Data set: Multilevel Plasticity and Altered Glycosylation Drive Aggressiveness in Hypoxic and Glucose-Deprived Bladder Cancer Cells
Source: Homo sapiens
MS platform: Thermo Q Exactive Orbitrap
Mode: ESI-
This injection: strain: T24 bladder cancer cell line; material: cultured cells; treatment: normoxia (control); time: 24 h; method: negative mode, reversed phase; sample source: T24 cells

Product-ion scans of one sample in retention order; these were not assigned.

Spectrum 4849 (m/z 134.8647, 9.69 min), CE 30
# m/z;Relative
134.8650;100
99.9248;14

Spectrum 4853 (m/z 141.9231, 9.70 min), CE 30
# m/z;Relative
99.9249;100
109.9330;6
141.9236;5
100.9244;3

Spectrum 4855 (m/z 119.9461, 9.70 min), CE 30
# m/z;Relative
61.9872;100
77.8636;3
78.8589;3
58.2223;3
52.7059;3

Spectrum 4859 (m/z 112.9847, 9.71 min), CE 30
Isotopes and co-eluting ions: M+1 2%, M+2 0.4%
# m/z;Relative
68.9946;100
112.9848;4

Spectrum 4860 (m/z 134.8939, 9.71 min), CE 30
# m/z;Relative
134.8940;100
99.9247;3
92.0242;1
65.0136;1

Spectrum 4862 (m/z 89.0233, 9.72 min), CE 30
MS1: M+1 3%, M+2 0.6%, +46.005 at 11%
# m/z;Relative
89.0234;100
70.0605;5
55.1431;4

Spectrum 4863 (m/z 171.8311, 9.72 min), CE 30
# m/z;Relative
134.8645;100
136.8621;97
154.9471;35
171.8310;13
164.9030;7
153.1456;7
99.9249;7
131.1492;6
84.9061;6
82.1003;5

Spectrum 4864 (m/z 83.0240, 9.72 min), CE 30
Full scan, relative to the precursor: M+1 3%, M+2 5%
# m/z;Relative
83.0241;100
57.7260;4
53.2085;4

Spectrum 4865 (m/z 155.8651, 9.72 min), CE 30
# m/z;Relative
57.9745;100
155.8651;46
85.0034;26
108.9900;4
81.9748;4

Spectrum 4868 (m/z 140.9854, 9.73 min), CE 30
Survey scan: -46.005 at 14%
# m/z;Relative
99.9248;100
68.9945;8
109.9334;5
107.1431;4
78.1101;4

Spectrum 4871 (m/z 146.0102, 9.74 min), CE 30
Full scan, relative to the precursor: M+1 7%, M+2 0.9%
# m/z;Relative
61.9872;100

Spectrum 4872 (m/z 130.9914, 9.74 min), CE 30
# m/z;Relative
61.9872;100

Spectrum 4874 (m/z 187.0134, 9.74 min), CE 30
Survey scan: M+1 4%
# m/z;Relative
125.0966;100
164.8982;97
141.8678;92
187.0126;79
112.0497;65

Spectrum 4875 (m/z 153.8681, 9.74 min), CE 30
# m/z;Relative
153.8681;100
127.0254;58
85.0033;33
87.9995;22
95.9693;5
53.9237;5

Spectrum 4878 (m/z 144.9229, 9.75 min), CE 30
# m/z;Relative
115.9202;100
80.9946;79
99.0805;18
83.0494;17
105.9240;10
69.8981;10
98.9485;9

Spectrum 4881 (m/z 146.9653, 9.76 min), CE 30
# m/z;Relative
61.9872;100

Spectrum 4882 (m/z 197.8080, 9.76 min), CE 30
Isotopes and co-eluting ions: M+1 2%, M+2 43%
# m/z;Relative
162.8387;100
197.8079;36
160.8420;32
61.9871;11

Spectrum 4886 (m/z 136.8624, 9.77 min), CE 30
# m/z;Relative
136.8624;100
99.9247;12
93.0334;7
108.1203;5
66.0085;5
79.9565;5

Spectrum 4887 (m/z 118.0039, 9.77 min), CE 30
# m/z;Relative
66.0086;100
100.9249;7

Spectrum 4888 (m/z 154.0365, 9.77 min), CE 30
# m/z;Relative
127.0253;100
85.0033;87
87.9994;23
109.0178;10

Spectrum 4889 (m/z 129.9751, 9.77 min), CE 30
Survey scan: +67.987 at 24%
# m/z;Relative
61.9871;100

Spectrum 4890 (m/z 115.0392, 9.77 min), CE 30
# m/z;Relative
99.9250;100
71.0126;49
71.0490;39
97.9305;14
115.0396;9
68.9946;8

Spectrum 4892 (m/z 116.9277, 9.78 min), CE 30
# m/z;Relative
116.9277;100
99.9248;26
66.0086;7
73.0282;2
90.0085;2
100.9251;1

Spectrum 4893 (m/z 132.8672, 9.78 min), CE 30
# m/z;Relative
132.8673;100
68.9946;90
112.9846;25
115.9198;9
115.0027;4

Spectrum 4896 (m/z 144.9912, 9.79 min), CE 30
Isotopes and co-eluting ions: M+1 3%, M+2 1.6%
# m/z;Relative
115.9200;100
80.9947;71
99.0805;14
118.0150;12
101.0596;10
134.9114;8

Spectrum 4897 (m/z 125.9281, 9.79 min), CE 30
# m/z;Relative
125.9283;100
121.4811;5
65.2568;5
114.6373;5
94.7257;4
58.5613;4

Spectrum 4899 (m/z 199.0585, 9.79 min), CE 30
# m/z;Relative
61.9872;100
164.8366;34
162.8392;25
164.8920;6
136.8625;5
188.1904;4
114.9329;4
89.0019;3

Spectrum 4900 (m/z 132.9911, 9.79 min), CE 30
# m/z;Relative
68.9946;100
112.9847;32
115.9199;15

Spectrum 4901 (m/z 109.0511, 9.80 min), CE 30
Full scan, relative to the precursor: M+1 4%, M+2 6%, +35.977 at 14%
# m/z;Relative
81.9922;100
109.0517;84
62.0216;78
51.0208;61

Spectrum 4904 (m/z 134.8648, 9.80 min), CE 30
# m/z;Relative
134.8650;100
99.9248;17
65.0132;3
